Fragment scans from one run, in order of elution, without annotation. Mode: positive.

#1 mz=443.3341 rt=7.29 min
mz,intensity
443.3333,100
443.4164,9

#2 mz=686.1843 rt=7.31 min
mz,intensity
221.0825,7
223.0641,20
247.0852,7
281.0511,19
297.0810,17
325.2380,10
341.0161,7
355.0699,100
356.0739,16
371.1014,79
429.0884,79
431.0871,10
593.4489,8
686.1851,35

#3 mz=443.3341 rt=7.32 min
mz,intensity
440.8023,3
443.3333,100

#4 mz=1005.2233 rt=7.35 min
mz,intensity
88.0740,22
186.2195,4
187.1925,2
258.1296,3
297.0811,9
372.0940,9
373.1031,2
374.0952,4
429.0917,5
447.1125,5
653.8847,2
821.3701,4
1000.2224,2
1005.2216,100

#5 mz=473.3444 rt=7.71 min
mz,intensity
473.3039,5
473.3448,100
473.3940,11
473.4851,5
473.5522,13

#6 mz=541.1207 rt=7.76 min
mz,intensity
45.0321,25
105.8505,6
186.2223,26
225.0768,31
225.1420,3
285.0403,20
285.1270,2
541.1244,100

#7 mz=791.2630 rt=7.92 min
mz,intensity
73.0455,6
195.0132,9
241.1596,5
345.0142,4
477.1546,10
511.3219,10
629.5081,6
727.7384,2
785.9778,4
786.4225,3
786.9042,2
787.4876,2
788.7785,2
791.2614,100

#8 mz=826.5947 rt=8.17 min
mz,intensity
60.0440,33
60.0682,1
102.0912,100
102.1295,4
102.8504,1
142.0975,5
467.3665,1
468.3818,2
599.4969,6
808.5139,1
821.3993,2
821.4429,2
826.5918,12

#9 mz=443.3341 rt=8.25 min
mz,intensity
60.0432,15
237.8979,6
255.2772,13
261.1306,73
261.2140,1
261.2359,1
443.3371,100

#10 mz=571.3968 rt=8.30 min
mz,intensity
67.0526,18
81.0681,100
81.1040,4
89.0594,86
189.8111,4
235.1299,27
269.1782,51
291.1570,83
291.1863,17
291.2324,4
292.1599,23
349.0644,11
447.3354,35
571.3984,62

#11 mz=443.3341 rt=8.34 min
mz,intensity
160.8619,6
394.1371,3
440.9041,18
443.3386,100

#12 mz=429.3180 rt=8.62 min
mz,intensity
261.1250,31
397.3169,4
429.3213,100

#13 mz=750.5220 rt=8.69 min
mz,intensity
60.0442,11
88.0756,100
88.1131,4
688.1983,2
750.5226,49

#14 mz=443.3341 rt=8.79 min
mz,intensity
261.7049,3
443.3356,100

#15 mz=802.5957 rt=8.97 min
mz,intensity
60.0440,28
60.0739,1
60.0926,1
101.0693,9
102.0913,100
102.1292,6
562.1025,2
575.4962,1
802.5956,26

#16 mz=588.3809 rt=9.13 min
mz,intensity
60.0437,45
60.0831,1
101.0695,5
102.0913,100
102.1411,3
385.7373,2
385.7564,1
588.3845,16

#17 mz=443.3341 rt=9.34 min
mz,intensity
278.0642,2
443.3393,100

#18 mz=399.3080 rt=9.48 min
mz,intensity
161.0173,34
203.0312,83
270.1405,100
270.1856,11
399.3049,87

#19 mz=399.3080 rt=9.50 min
mz,intensity
60.5084,24
109.4183,100
109.4393,11
109.4574,5
114.3666,19
255.1857,10
399.3057,38

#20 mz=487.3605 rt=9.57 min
mz,intensity
303.1392,4
487.3613,100

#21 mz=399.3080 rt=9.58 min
mz,intensity
266.1261,69
266.1568,18
399.3069,100

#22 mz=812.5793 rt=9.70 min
mz,intensity
60.0441,22
102.0912,100
102.1294,4
103.0928,2
517.2870,2
599.5076,2
812.5796,22

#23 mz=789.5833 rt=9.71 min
mz,intensity
60.0442,50
60.0821,2
60.0926,1
61.0479,3
102.0911,100
102.1208,7
102.1401,4
103.0937,18
576.5015,2
789.5847,26

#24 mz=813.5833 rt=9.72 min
mz,intensity
43.0182,1
60.0439,55
60.0724,2
61.0481,4
74.0965,1
102.0913,100
102.1398,3
103.0939,11
813.5842,20

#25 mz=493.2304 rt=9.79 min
mz,intensity
62.9809,25
124.9366,78
124.9905,2
125.8460,2
156.9330,6
156.9631,100
157.0231,1
157.8439,1
191.0086,3
196.9557,2
212.9882,4
230.9966,5
308.1107,2
461.2002,16

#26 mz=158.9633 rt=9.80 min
mz,intensity
75.5246,10
88.9434,100
135.6153,5

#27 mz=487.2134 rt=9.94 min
mz,intensity
98.9733,3
118.9199,7
136.9306,4
150.9459,100
151.0088,3
162.9448,4
190.9797,7
192.9579,11
198.9045,4
206.9734,5
319.1946,27
320.1972,3
337.1569,4
469.1958,3

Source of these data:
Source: Thapsia garganica
Preparation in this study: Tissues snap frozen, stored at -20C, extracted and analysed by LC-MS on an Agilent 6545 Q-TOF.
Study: Thapsia Chemical Defense
Keywords: Thapsia, Chemical defense, Thapsigargin, Nortrilobolide
